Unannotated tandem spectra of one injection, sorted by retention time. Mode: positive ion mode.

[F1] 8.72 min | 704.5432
 ProductMz  intensity
---------------------
   136.036         56
   253.250         41
   299.259        146
   335.252         45
   392.279       1000
   393.282        223

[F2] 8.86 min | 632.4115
 ProductMz  intensity
---------------------
   109.100         64
   121.063         61
   123.040         75
   136.086         70
   175.141         56
   181.080        142
   209.073         63
   211.080         72
   227.042         62
   251.083        150
   271.110         55
   272.129         84
   273.114         56
   306.140         59
   330.131         79
   348.139        127
   408.153        110
   460.261        211
   461.259         67
   520.280        196
   572.394        246
   632.405       1000

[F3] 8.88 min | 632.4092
 ProductMz  intensity
---------------------
   123.079        104
   181.079         89
   191.065         71
   193.087        100
   195.098        134
   196.095         73
   198.084         71
   209.083         98
   251.156         72
   255.121        133
   279.122         69
   308.145         95
   309.138        109
   348.140        143
   357.162         78
   409.161         66
   460.270        133
   520.272        124
   572.387        163
   573.368         81
   630.412         79
   632.413       1000

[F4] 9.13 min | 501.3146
 ProductMz  intensity
---------------------
    93.069         61
   119.056         60
   121.100         77
   123.043         79
   125.095        114
   155.066         66
   159.082         57
   166.063         65
   178.092         57
   181.082        134
   193.080        123
   195.095         68
   197.078         59
   207.095         94
   221.121         72
   223.097         68
   253.135        107
   255.113         71
   277.140         61
   298.115         58
   351.170        128
   501.313       1000

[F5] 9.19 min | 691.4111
 ProductMz  intensity
---------------------
   123.042        119
   183.059         76
   197.080         63
   239.088         63
   255.121         66
   269.135         78
   273.206         68
   279.238        110
   280.135         63
   281.137         68
   309.131        104
   327.141         66
   355.260        123
   369.198         71
   389.248        187
   417.297         67
   447.295        120
   531.405         89
   561.285         71
   689.423         73
   689.522         67
   691.411       1000

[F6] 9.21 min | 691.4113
 ProductMz  intensity
---------------------
   123.040        231
   137.122         78
   157.104        104
   157.122        135
   177.087        101
   197.080        139
   209.080        126
   239.084         98
   255.116         86
   263.122         82
   267.122        165
   268.130        122
   279.129        118
   295.156         90
   309.124        181
   329.156        112
   345.275         85
   419.311         89
   446.186         79
   500.271         83
   689.429        116
   691.407       1000

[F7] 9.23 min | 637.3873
 ProductMz  intensity
---------------------
   123.045        106
   181.085         89
   207.096         67
   210.079         89
   211.094       1000
   212.092        128
   237.109        123
   251.126        100
   271.116        139
   279.121         76
   281.134         71
   292.150         96
   307.106         68
   308.145         73
   323.146         79
   334.163         74
   335.141         87
   381.181         71
   465.246         76
   525.272         79
   635.374        134
   637.392        546

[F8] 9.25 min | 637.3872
 ProductMz  intensity
---------------------
   121.098         80
   177.091         82
   191.073         79
   207.097         84
   209.081        219
   211.095       1000
   212.101        109
   237.108         75
   249.123         79
   251.088        453
   271.116        144
   282.098         96
   292.152        138
   293.126         91
   299.121         67
   307.158         73
   309.168        109
   465.229         69
   577.377         76
   635.371        184
   635.490         76
   637.386        337

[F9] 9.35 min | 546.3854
 ProductMz  intensity
---------------------
   121.060         82
   139.074        607
   140.076        104
   163.072        106
   165.054         61
   167.068        402
   183.063        328
   185.080       1000
   209.080         76
   245.101         65
   256.120         61
   265.146         70
   297.133         66
   297.170         70
   376.389         99
   432.224         93
   434.242        253
   437.207        196
   528.112         79
   543.422        233
   544.355        107
   544.419        103

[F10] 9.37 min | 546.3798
 ProductMz  intensity
---------------------
   127.077        120
   138.102        118
   139.074        210
   167.070        261
   177.089         93
   179.103         94
   183.062        467
   185.080        503
   209.078        128
   223.094        139
   266.128        120
   279.155        106
   376.393        148
   432.232        186
   433.245        131
   434.251        602
   437.218        139
   489.325        172
   492.121         91
   543.422        159
   544.358        562
   546.372       1000

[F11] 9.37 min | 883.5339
 ProductMz  intensity
---------------------
   121.067         65
   125.134         66
   187.144         66
   195.099         66
   303.178         73
   305.100         83
   353.157        106
   416.189        112
   432.245         64
   457.215         86
   459.259         61
   464.257         78
   469.195         72
   471.217         82
   503.403         60
   527.295         72
   528.302        112
   551.359         60
   591.216         60
   617.398         63
   623.377         74
   883.539       1000

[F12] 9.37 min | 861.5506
 ProductMz  intensity
---------------------
   127.075         62
   259.178        106
   293.177         58
   415.173       1000
   416.179        168
   471.238        376
   472.241        183
   527.299        653
   528.300        144
   529.325         56
   546.379         66
   563.225        147
   564.232        107
   581.235        250
   582.244         79
   583.349         63
   619.298         77
   637.297        157
   675.358         64
   676.353         66
   731.405         85
   732.416         80

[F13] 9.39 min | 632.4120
 ProductMz  intensity
---------------------
   123.039        151
   179.068         94
   181.081        142
   193.089        173
   211.095        770
   216.140         98
   234.149        104
   242.112         99
   244.135        166
   262.138        103
   267.131        142
   290.144        223
   293.179        247
   308.149        373
   309.152         94
   460.269         93
   520.295        128
   521.293        125
   572.395        458
   573.417         97
   630.399        193
   632.417       1000

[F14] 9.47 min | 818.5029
 ProductMz  intensity
---------------------
   116.081         52
   137.058         72
   169.087         58
   184.073        258
   195.100         65
   255.113         54
   326.174         65
   332.187        106
   333.192         51
   334.186         55
   350.195         60
   391.176         49
   391.215         51
   392.223         80
   394.214         79
   410.221         54
   442.196         61
   501.282         49
   757.498         88
   758.479         88
   815.446         54
   818.504       1000

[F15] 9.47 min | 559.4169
 ProductMz  intensity
---------------------
   177.088       1000
   178.091         60
   191.106         67
   193.120        316
   236.129         46
   241.107         42
   281.170        110
   309.205        146
   311.224         47
   441.327         48

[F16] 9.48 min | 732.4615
 ProductMz  intensity
---------------------
   137.055         31
   184.068         57
   193.082         31
   195.102         39
   221.112         34
   260.167        103
   279.154         32
   283.111         31
   288.163         32
   306.167        312
   307.169         45
   323.144         45
   324.182         66
   325.159         33
   366.192         58
   411.199         36
   560.316         48
   672.436        127
   673.445        123
   729.442         38
   730.443         40
   732.464       1000

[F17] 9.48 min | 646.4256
 ProductMz  intensity
---------------------
    93.069         39
   137.056         47
   179.109         41
   195.105         50
   207.135         68
   216.134         44
   234.149        261
   237.114         51
   253.144         42
   262.139         72
   278.132         46
   280.150        174
   281.154         44
   362.161         48
   391.216         40
   474.277         65
   475.276         39
   534.305        168
   586.405        133
   587.404         57
   644.404         50
   646.424       1000

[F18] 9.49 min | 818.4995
 ProductMz  intensity
---------------------
   123.038         58
   142.096         64
   169.089         54
   184.074        362
   251.089         61
   304.147         53
   307.149         86
   309.129         61
   332.184        130
   333.194         61
   337.196         72
   350.186        169
   381.191         68
   389.266         71
   392.204        103
   416.292         57
   433.210         57
   503.411         74
   563.372         54
   757.485         92
   758.493        126
   818.500       1000

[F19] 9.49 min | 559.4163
 ProductMz  intensity
---------------------
   177.087       1000
   179.105         98
   181.079         62
   181.118         54
   193.119        196
   197.078        130
   207.133         53
   236.125        148
   237.127         46
   239.124         60
   255.121         49
   281.170        126
   309.207         48
   310.209         49
   337.226         80
   413.284         61
   448.262        136
   449.260        156

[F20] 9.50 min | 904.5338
 ProductMz  intensity
---------------------
   339.271         68
   357.277         44
   492.307       1000
   493.308        275
   494.307         90
   510.329        105
   511.322         65
   560.387         68
   848.595         61
   849.593         61
   867.589         50
   884.597         59
   885.600         48
   902.608         78
   904.542        518

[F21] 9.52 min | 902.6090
 ProductMz  intensity
---------------------
   236.095         53
   311.147         40
   339.263        143
   357.283        100
   492.303       1000
   493.308        440
   510.320        142
   511.319         55
   560.387         93
   845.529         42
   848.581         62
   866.568         52
   884.591         75
   902.613         50

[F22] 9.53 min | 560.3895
 ProductMz  intensity
---------------------
   135.074         39
   151.076         50
   153.091         40
   177.087        144
   179.071         56
   181.120        139
   193.119         94
   197.081        105
   199.097         60
   208.133         48
   236.128        218
   276.120         51
   334.128         67
   336.142        148
   388.244         81
   446.251         85
   448.266        374
   449.267        103
   451.228         45
   500.363         39
   558.374         97
   560.393       1000

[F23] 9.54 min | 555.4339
 ProductMz  intensity
---------------------
   123.044         46
   150.123         49
   165.050         62
   177.087         92
   179.031         43
   179.066         53
   181.121        390
   182.127         62
   197.076         78
   206.117         87
   208.131        228
   209.075        120
   216.106         47
   221.115         50
   223.094         42
   234.111        124
   236.125       1000
   237.111         65
   237.130         86
   252.120        108
   254.132        112
   446.244        135

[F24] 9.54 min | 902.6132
 ProductMz  intensity
---------------------
   137.057         59
   175.128         59
   197.083         59
   215.131         62
   281.101         67
   339.258         55
   340.273         59
   357.276        167
   358.207         72
   365.190         63
   478.250         84
   485.185         54
   492.312       1000
   493.315        350
   494.315        113
   497.238         65
   510.321        176
   558.386         63
   560.406         82
   866.583         68
   884.613         95
   902.620        138

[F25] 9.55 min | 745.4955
 ProductMz  intensity
---------------------
    99.082        113
   108.083        108
   115.074         89
   117.092        174
   123.042        130
   179.104        118
   209.078        110
   233.177        147
   253.109         99
   295.111         99
   379.220        168
   380.221        102
   399.201        104
   492.359        101
   505.347         96
   551.371        159
   663.497        244
   664.493        133
   685.481        743
   686.476        322
   743.380         99
   745.496       1000

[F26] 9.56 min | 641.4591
 ProductMz  intensity
---------------------
   137.055        197
   197.079        191
   207.133        134
   209.073        180
   223.093        183
   232.130        133
   234.146        417
   235.150        231
   253.109        139
   260.128        219
   262.141        339
   278.140        451
   280.155       1000
   281.148        326
   296.144        147
   298.163        381
   410.287        134
   472.269        149
   477.319        844
   478.324        286
   639.433        366
   641.455        302

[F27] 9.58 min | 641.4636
 ProductMz  intensity
---------------------
   123.039        119
   216.134        273
   217.139         93
   232.134        104
   234.149        256
   235.134        150
   235.154        135
   244.133        184
   251.086         84
   253.141        204
   260.125        156
   262.141        409
   278.136        238
   280.153       1000
   281.137        201
   281.161        108
   298.162        568
   299.176        101
   477.317        706
   478.312         80
   584.384        147
   639.441        129

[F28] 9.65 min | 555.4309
 ProductMz  intensity
---------------------
   107.048        113
   131.082         54
   162.126        168
   163.110        139
   180.134         63
   181.121        123
   190.122        457
   191.123        103
   206.116        105
   208.135        202
   209.111         56
   218.116        109
   234.112         95
   236.126       1000
   237.126        147
   252.121        251
   254.137        732
   255.137         74
   386.228         78
   391.281        582
   392.280        124
   498.352         88

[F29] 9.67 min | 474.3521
 ProductMz  intensity
---------------------
    95.086         39
   121.098         37
   127.073         30
   137.059         67
   165.089         24
   181.088         24
   188.105         27
   197.072         39
   209.112         32
   232.094         45
   237.108         26
   250.067         36
   250.102        107
   251.101         36
   281.180         24
   305.118         59
   306.136         27
   361.194         66
   362.227        494
   363.197         25
   363.229        114
   474.354       1000

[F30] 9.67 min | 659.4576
 ProductMz  intensity
---------------------
   193.082         41
   197.076         78
   223.142        137
   267.121        107
   267.164         71
   269.142        110
   271.115        101
   306.197         44
   334.122         98
   353.202        161
   354.206         46
   375.190         41
   381.271         57
   417.273         91
   465.332        139
   487.310        125
   547.332        100
   548.337         56
   577.452         49
   599.437        211
   600.440         53
   659.454       1000

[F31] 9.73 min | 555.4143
 ProductMz  intensity
---------------------
    95.085        441
   111.084        303
   123.115        376
   137.060        710
   166.090        283
   178.088        427
   179.103        521
   181.080        983
   182.080        331
   197.074        283
   206.111        938
   209.077        383
   236.123        590
   237.108        435
   254.140        345
   341.157        307
   386.232        490
   391.281        531
   443.286       1000
   498.358        542
   553.295        303
   555.413        893

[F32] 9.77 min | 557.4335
 ProductMz  intensity
---------------------
   123.042         82
   137.058         70
   138.063         57
   151.072         65
   181.079        157
   192.954         65
   206.178         60
   237.109        101
   251.122         68
   253.100         72
   253.135         59
   255.120         89
   269.133         82
   311.151         66
   329.151         86
   361.236         58
   386.229         73
   446.259         86
   447.251         75
   500.371         91
   555.412        159
   557.437       1000

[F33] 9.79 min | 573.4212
 ProductMz  intensity
---------------------
   123.043        127
   137.058         92
   151.076        123
   177.089       1000
   193.084        111
   193.120        435
   207.099        179
   230.117         95
   247.105        263
   248.096        146
   248.133        213
   255.120        122
   267.116        104
   295.178         92
   348.135        135
   359.240        128
   400.238        199
   460.266        144
   461.296        260
   571.424        108
   571.464        147
   573.420        481

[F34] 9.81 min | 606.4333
 ProductMz  intensity
---------------------
   177.088        308
   189.126         92
   190.121        107
   193.117         87
   207.138         89
   217.122        503
   235.134        317
   258.147        575
   259.148        115
   276.158       1000
   277.163        112
   304.156         91
   322.162        388
   323.167         96
   336.179        509
   337.182         61
   364.178        175
   382.185        155
   434.288        368
   448.307         78
   494.310        154
   606.436        261

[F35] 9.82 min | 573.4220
 ProductMz  intensity
---------------------
   137.056         81
   151.076         82
   177.086        992
   181.084         92
   183.061         79
   193.120        319
   195.104         82
   197.082        108
   207.100        110
   223.125         82
   237.110        147
   247.102        169
   248.086         86
   267.118        146
   267.152         92
   329.152        116
   331.236        114
   349.175        113
   359.239        105
   461.299        199
   571.460        109
   573.417       1000

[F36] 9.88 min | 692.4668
 ProductMz  intensity
---------------------
   172.131        140
   197.077         97
   211.058         97
   235.097        105
   237.105        102
   256.147         98
   294.212         89
   302.164         91
   311.145        119
   345.152         97
   386.291        122
   498.331        137
   520.323        137
   580.336        139
   610.472        246
   611.465        130
   632.443        767
   633.440        245
   634.440         96
   689.502        286
   690.527         98
   692.463       1000

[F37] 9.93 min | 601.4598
 ProductMz  intensity
---------------------
    95.086         91
   113.058         92
   123.038        104
   179.069        119
   181.085        121
   195.099        111
   196.138         80
   237.101        157
   237.149         96
   253.096         93
   255.118        153
   272.138         67
   296.117         71
   309.196         67
   313.159        126
   321.169         78
   329.158        102
   331.164         78
   338.160         76
   421.248         72
   599.467         86
   601.464       1000

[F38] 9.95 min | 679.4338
 ProductMz  intensity
---------------------
   193.085         63
   195.065         67
   197.074         76
   221.074         61
   223.089         65
   231.092         78
   237.078         78
   237.109         63
   238.076         67
   239.090        208
   257.099        124
   266.149         64
   313.158        194
   319.184         80
   320.157         68
   321.126         76
   337.158         80
   395.201         62
   619.404         95
   676.455         75
   677.423        194
   679.434       1000

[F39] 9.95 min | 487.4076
 ProductMz  intensity
---------------------
    96.088         57
   109.102         54
   123.083        125
   124.039         54
   131.088         55
   133.076         62
   137.057         63
   151.082         58
   166.127         56
   175.104         61
   177.083         87
   179.100        101
   181.082        188
   225.074        156
   255.129         74
   294.101         55
   309.165         61
   319.139         81
   375.203         90
   450.307         70
   485.375         71
   487.407       1000

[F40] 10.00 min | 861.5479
 ProductMz  intensity
---------------------
   149.057         67
   163.110         62
   219.169         82
   415.171        969
   416.177        315
   417.178         70
   471.234        850
   472.236        216
   527.295       1000
   528.295        291
   529.298         57
   563.222        248
   564.237        180
   581.236        260
   582.242         91
   583.357         70
   619.284        112
   637.301        187
   638.288         73
   675.349        153
   676.354        137
   731.412        111

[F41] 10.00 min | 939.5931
 ProductMz  intensity
---------------------
   109.061         42
   163.112         35
   381.230         25
   404.195         33
   415.165         39
   416.166         39
   471.224         40
   472.240         51
   479.252         31
   527.302         38
   528.304         68
   582.236         53
   583.227         35
   583.369         38
   638.297         60
   639.309         25
   694.334         27
   694.370         46
   732.422         30
   750.425         39
   935.650         28
   939.593       1000

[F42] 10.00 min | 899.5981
 ProductMz  intensity
---------------------
   157.123         29
   205.122         29
   207.104         32
   219.174        285
   220.181         55
   263.200         29
   311.133         32
   333.229         35
   385.182         42
   452.248         37
   529.254         38
   593.384         44
   899.597       1000

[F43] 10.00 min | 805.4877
 ProductMz  intensity
---------------------
   149.056        154
   163.109         82
   198.081         49
   205.121         50
   267.116         98
   323.181         45
   355.168         44
   415.173       1000
   416.166        181
   417.182         59
   471.233        667
   472.238        186
   527.296        515
   528.299        145
   529.294         59
   563.222        194
   581.236         80
   582.249         60
   619.282        132
   675.344        129
   676.336         61
   731.421         76

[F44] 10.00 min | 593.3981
 ProductMz  intensity
---------------------
   137.064         93
   139.069        105
   167.069        107
   181.082         81
   193.044        278
   193.082        117
   213.074        652
   214.069         97
   229.064        199
   249.108         92
   267.113         96
   281.091         86
   285.125        131
   293.174         92
   310.309        177
   479.248        184
   481.271        208
   482.277        184
   531.367        124
   533.394        105
   591.375        531
   593.390       1000

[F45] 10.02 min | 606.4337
 ProductMz  intensity
---------------------
   192.064         52
   216.137         41
   217.121         54
   258.148         59
   276.159        317
   304.153        215
   305.159         48
   322.163       1000
   323.166        221
   388.285         62
   434.289        152
   435.291         57
   546.419         40
   606.433         61

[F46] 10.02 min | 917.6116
 ProductMz  intensity
---------------------
   415.171        801
   416.175        183
   471.233        884
   472.238        214
   527.295       1000
   528.298        294
   529.295         82
   563.222        173
   564.223         68
   581.234        550
   582.243        185
   583.352         80
   619.283        167
   637.298        406
   638.299        224
   675.351        179
   676.349         72
   693.357        307
   694.365         78
   731.410        195
   732.427         63
   749.423         84

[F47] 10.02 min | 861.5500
 ProductMz  intensity
---------------------
   267.123         70
   415.173       1000
   416.178        285
   417.179         50
   471.238        743
   472.241        255
   527.301        897
   528.303        192
   529.307        102
   563.231        226
   581.240        333
   582.240        107
   583.366         56
   584.367         60
   619.293        124
   620.293         68
   637.305        219
   675.349         70
   693.362        106
   731.418        120
   732.420         53
   861.550        100

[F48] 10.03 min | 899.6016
 ProductMz  intensity
---------------------
   118.092         36
   195.141         47
   219.174        389
   220.175        128
   324.152         38
   325.176         36
   329.150         41
   378.188        111
   487.263         46
   533.387         36
   899.605       1000

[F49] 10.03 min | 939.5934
 ProductMz  intensity
---------------------
    89.061         36
   165.093         36
   166.134         28
   217.172         29
   344.192         31
   369.169         36
   415.168         79
   416.183         32
   429.216         29
   466.223         30
   472.235         52
   529.308         61
   582.252         38
   593.400         46
   637.304         35
   638.313        111
   640.423         29
   694.356         48
   749.430         41
   750.445         31
   790.486         30
   939.601       1000

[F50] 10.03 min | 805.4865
 ProductMz  intensity
---------------------
   149.059        137
   219.168         88
   267.115         77
   311.139         56
   382.229         50
   403.312         53
   415.169        968
   416.171        264
   471.231        671
   472.227        201
   527.294       1000
   528.291        240
   563.217         77
   564.227        105
   581.228        166
   619.278        120
   620.291         60
   637.288         56
   675.349        110
   676.329         59
   731.378         64
   731.412         56

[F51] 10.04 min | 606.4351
 ProductMz  intensity
---------------------
   217.119         81
   235.133         56
   258.146         42
   262.143         62
   276.158        406
   277.163         75
   304.151        280
   322.162       1000
   323.165        208
   388.282         56
   434.286        214
   435.289         63
   546.414         58

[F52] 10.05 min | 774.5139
 ProductMz  intensity
---------------------
   109.064         47
   137.058         46
   180.111         46
   184.071         66
   239.092         61
   272.189         50
   279.122         52
   297.133        104
   307.168         47
   311.136         51
   334.162        181
   353.173         55
   381.232         52
   408.237         53
   409.242         68
   453.213         65
   602.369         45
   712.476         46
   714.485         96
   715.520         64
   772.501        122
   774.514       1000

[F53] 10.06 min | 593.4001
 ProductMz  intensity
---------------------
   149.059         85
   167.069         78
   195.065        197
   211.055         95
   213.074        865
   214.078        148
   294.129         60
   323.145         49
   367.134         56
   369.154         68
   419.231         67
   421.252        163
   422.254         50
   477.329         75
   479.250        125
   480.262         65
   481.266        161
   533.372        271
   534.378        166
   535.391         50
   591.380        431
   593.394       1000

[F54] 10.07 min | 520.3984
 ProductMz  intensity
---------------------
   149.097         60
   177.088         43
   190.124         50
   191.107        224
   208.132         48
   209.120         66
   232.133         65
   233.134         46
   237.109         42
   250.143       1000
   251.143         72
   278.136        189
   279.148         42
   296.145        234
   297.153         44
   408.276         76
   520.402        332

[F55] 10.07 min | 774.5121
 ProductMz  intensity
---------------------
   211.094         40
   237.109         33
   255.119         30
   260.175         29
   268.116         29
   288.161         51
   289.174         30
   295.116         50
   312.149         28
   316.152         28
   334.161        149
   350.154         34
   352.174         50
   397.180         37
   423.192         31
   602.365         48
   712.486         28
   713.471         31
   714.487        101
   715.488         51
   772.488        114
   774.508       1000

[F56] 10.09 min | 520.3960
 ProductMz  intensity
---------------------
   133.100         41
   149.095        129
   163.109        104
   181.120         50
   190.122        144
   191.105        173
   208.134         77
   209.116        136
   232.131        133
   250.144       1000
   251.146        123
   278.139        253
   296.151        217
   408.275        110
   520.401        240

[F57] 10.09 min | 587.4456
 ProductMz  intensity
---------------------
   177.087       1000
   178.090        119
   193.046         61
   193.118        420
   194.117         41
   211.056         71
   213.073        104
   281.167         59
   309.202        104
   337.233        136

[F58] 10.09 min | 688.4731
 ProductMz  intensity
---------------------
   133.100         63
   137.055         59
   153.057         68
   181.077         80
   197.076         93
   213.114         61
   251.090         53
   262.139         81
   269.101         70
   290.135         57
   297.118         53
   305.164         72
   308.147         78
   327.179         53
   369.190         78
   404.203         53
   516.323        151
   574.347         54
   576.345        214
   628.448        121
   686.441        184
   688.473       1000

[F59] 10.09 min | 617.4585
 ProductMz  intensity
---------------------
   137.057         50
   165.089         61
   177.087       1000
   178.088         56
   183.065         56
   193.119        132
   209.083         42
   211.092         57
   265.173        149
   281.137         44
   281.172         91
   309.200        143
   310.209         72
   337.234        157
   345.211         90
   346.212         48
   441.314         53
   442.322         56
   615.481        121

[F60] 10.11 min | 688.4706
 ProductMz  intensity
---------------------
   123.040         38
   161.097         44
   181.082         51
   207.134         43
   223.096         42
   251.089        122
   251.120         38
   253.099         68
   255.122         36
   288.123         65
   308.145        123
   309.150         73
   352.169         37
   516.324         89
   572.390         46
   574.340         47
   576.352        119
   577.344         37
   628.456        130
   629.454        124
   686.456        214
   688.469       1000

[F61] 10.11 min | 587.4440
 ProductMz  intensity
---------------------
   177.086       1000
   178.089         90
   193.046         52
   193.117        341
   194.119         42
   211.057        100
   213.073         52
   281.166         47
   309.199        134
   335.212         45
   337.229        132
   441.318         66

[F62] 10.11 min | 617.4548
 ProductMz  intensity
---------------------
   177.086       1000
   178.089         99
   183.064         43
   193.116        270
   194.119         66
   195.095         58
   221.112         66
   237.142         57
   265.172        164
   266.177         47
   281.168        169
   309.202         98
   329.158         49
   337.230         46
   345.207         86
   441.307         76
   503.337         44
   615.481         73

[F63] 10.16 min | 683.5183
 ProductMz  intensity
---------------------
   113.059         65
   123.042        127
   123.112         60
   137.054         63
   195.096        122
   197.076         86
   216.140         76
   234.145         94
   244.132        103
   251.085        128
   253.138         59
   262.141         69
   267.118         95
   279.119         89
   280.152        126
   288.120        174
   290.135        138
   306.131        184
   308.150       1000
   309.153        182
   324.153         71
   382.226         72

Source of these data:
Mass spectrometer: maXis
Study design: Fecal sample LC-MS/MS data from patients with varying inflammatory bowel disease severity.
Run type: blank
Data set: IBD Severity
Accession: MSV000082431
